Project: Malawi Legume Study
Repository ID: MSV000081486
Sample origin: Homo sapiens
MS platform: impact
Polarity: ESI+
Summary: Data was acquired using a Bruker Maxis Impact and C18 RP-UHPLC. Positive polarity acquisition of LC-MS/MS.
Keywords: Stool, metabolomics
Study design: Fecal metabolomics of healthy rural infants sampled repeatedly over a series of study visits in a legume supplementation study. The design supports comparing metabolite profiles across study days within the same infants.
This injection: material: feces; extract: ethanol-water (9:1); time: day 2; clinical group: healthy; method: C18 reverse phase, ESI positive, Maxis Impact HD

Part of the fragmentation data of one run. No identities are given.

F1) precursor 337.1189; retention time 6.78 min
mz,intensity
307.877,100
249.043,97
148.008,79
80.955,69
318.804,56
191.006,51
153.006,46
279.944,44
295.253,44

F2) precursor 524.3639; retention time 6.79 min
mz,intensity
184.078,100
341.305,55
106.060,14
342.316,12
324.060,10
173.026,10
343.315,10
508.303,10
341.223,9
346.974,8
458.992,8
417.340,7
413.176,7
394.130,7
421.267,7
123.127,6
354.312,6
125.007,6
138.146,6
360.939,6
201.927,5
396.013,5
446.268,5
510.271,5
176.967,5
184.044,5
339.226,5
428.286,5

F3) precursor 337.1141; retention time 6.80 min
mz,intensity
316.997,100
187.162,70
217.025,62
196.947,59
144.014,54
197.194,54
246.883,54
290.245,49
189.961,46
281.051,46
275.130,43
293.132,43

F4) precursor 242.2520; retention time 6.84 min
mz,intensity
242.252,100
141.171,12
85.031,11
203.995,9
214.113,9
228.116,9
139.008,8
80.951,7
184.062,7
213.010,7

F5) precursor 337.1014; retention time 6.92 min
mz,intensity
175.120,100
86.100,87
180.934,87
229.963,87
215.976,79
182.922,71
308.903,71
239.005,67

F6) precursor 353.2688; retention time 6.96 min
mz,intensity
353.274,100
331.311,14
205.132,11
349.325,9
117.078,9
331.269,9
295.260,8
113.085,8
247.208,8
332.319,8
266.212,8
184.083,7
255.881,7
306.904,7
321.762,7
209.087,7
228.091,7
331.218,7
129.079,6
167.985,6
218.924,6
257.178,6
75.033,6
230.133,6
188.039,5
330.888,5
294.176,5
85.048,5

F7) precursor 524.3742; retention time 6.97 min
mz,intensity
341.307,100
524.379,92
184.077,59
339.289,32
342.309,20
155.020,15
506.366,14
507.377,12
522.379,11
104.098,11
104.112,10
506.101,10
86.116,9
342.342,9
85.103,9
107.090,9
407.210,9
243.824,9
288.965,9
341.251,9
185.904,8
214.056,8
266.286,8
347.118,8
522.607,8
84.095,8
316.812,8
440.330,8

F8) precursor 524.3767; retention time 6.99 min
mz,intensity
341.305,100
524.371,87
184.078,65
421.282,28
104.114,25
106.058,20
342.306,16
339.236,12
154.824,12
142.038,11
331.680,11
341.245,11
185.084,10
506.367,10
260.053,9
267.286,9
143.018,8
522.349,8
445.411,8
210.958,8
461.988,8
155.185,8
187.153,7
371.055,7
437.220,7
339.282,7
521.370,7
354.305,6

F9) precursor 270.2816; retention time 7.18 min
mz,intensity
270.284,100
229.237,8
169.995,5
233.058,5

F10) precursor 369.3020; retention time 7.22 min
mz,intensity
319.194,100
179.188,82
264.286,65
147.128,63
240.102,63
223.096,53
304.053,51
236.246,41
295.225,39
177.169,37
136.939,35
204.989,35
288.161,35
337.194,33
364.316,33

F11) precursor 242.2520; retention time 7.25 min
mz,intensity
242.256,100
95.096,53
184.897,40
175.996,39
231.109,32

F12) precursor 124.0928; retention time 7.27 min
mz,intensity
124.092,100
84.051,5
115.970,5
109.060,5
90.954,4

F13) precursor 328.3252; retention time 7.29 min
mz,intensity
328.322,100
311.315,9
136.070,7
150.074,7
95.023,6
124.126,6
248.199,6
184.079,5
286.978,5

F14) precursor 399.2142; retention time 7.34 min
mz,intensity
245.866,100
128.960,79
176.959,74
184.066,74
325.169,74
387.730,71
245.158,68
364.847,68
221.045,66
339.295,61
340.916,58
149.980,55
377.883,53
184.880,50
220.910,50
357.306,50
357.140,47
168.001,45
337.210,45
187.153,42

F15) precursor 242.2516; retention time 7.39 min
mz,intensity
242.252,100
209.001,7
84.088,6
144.988,5
83.085,4

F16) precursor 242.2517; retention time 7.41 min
mz,intensity
242.250,100
83.093,9
224.237,4
201.902,4
238.920,3
84.088,3
107.973,3
197.991,3

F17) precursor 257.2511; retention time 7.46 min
mz,intensity
257.252,100
85.110,35
83.095,12
103.080,11
209.201,11
135.123,9
178.174,9
136.114,8
116.975,7
188.185,7
124.090,7
101.067,6
191.169,6
215.078,6
97.107,6
224.163,6
98.986,6
85.035,5
159.142,5
163.155,5
167.151,5
237.236,5
97.070,5
98.113,5
111.082,5
145.125,5
121.093,5
86.111,4

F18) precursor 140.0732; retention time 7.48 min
mz,intensity
140.071,100
114.094,18
116.980,16
96.084,15
115.974,7
80.950,6
117.951,5

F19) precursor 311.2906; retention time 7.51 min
mz,intensity
270.282,100
271.281,13
252.133,7
265.271,7
272.285,5
168.135,5
147.014,4
142.959,4
247.247,4
309.133,4
121.107,3
241.217,3
269.314,3
271.218,3
271.256,3

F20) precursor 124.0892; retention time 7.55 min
mz,intensity
124.093,100
119.969,10
83.071,8
94.065,6

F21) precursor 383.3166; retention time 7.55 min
mz,intensity
383.313,100
282.076,12
121.106,11
381.301,10
376.997,8
381.124,7
366.370,6
165.008,6
242.965,6
338.327,6
145.047,6
350.384,5

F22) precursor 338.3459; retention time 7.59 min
mz,intensity
336.203,100
321.325,93
80.956,90
226.220,90
101.074,87
113.101,87
306.317,74
309.320,71
99.989,65
300.813,61
185.845,55

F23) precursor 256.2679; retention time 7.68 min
mz,intensity
256.269,100
101.071,6
224.150,6
101.049,6
139.996,6
233.915,5
95.024,5
211.043,4
239.154,4
83.091,4
215.990,4
253.933,4
212.241,3
239.113,3

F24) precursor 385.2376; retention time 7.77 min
mz,intensity
385.238,100
338.342,14
383.287,10
339.344,9
184.884,9
164.928,9
184.080,7
228.109,7
81.067,7
80.952,6
341.810,6
105.074,6
328.986,6
333.192,6
135.126,6
205.086,6
282.821,6
321.316,6
264.278,5
358.792,5
141.078,5
227.183,5
254.998,5
337.108,5
247.244,5

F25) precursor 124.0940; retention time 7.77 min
mz,intensity
124.092,100
116.980,5
83.068,4

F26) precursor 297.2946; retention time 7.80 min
mz,intensity
256.267,100
257.270,20
241.130,9
165.172,9
105.075,9

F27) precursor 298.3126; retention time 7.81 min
mz,intensity
298.313,100
256.263,17
184.893,7
281.818,6
263.247,5
296.318,5
114.095,5
121.105,4
257.919,4
257.278,3
253.884,3
85.108,3
116.125,3
141.130,3

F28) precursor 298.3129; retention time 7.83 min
mz,intensity
298.315,100
256.268,19
239.093,7
184.890,6
255.294,6
182.892,5
95.094,4
162.908,4
263.199,4
156.950,4
197.134,4
199.065,4
237.041,3
275.258,3

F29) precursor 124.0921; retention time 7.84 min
mz,intensity
124.094,100
82.072,6
116.981,5

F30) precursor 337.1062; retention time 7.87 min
mz,intensity
337.108,100
335.357,8
83.087,7
117.967,6
172.992,6
234.116,5
181.054,5
253.147,5
311.891,4
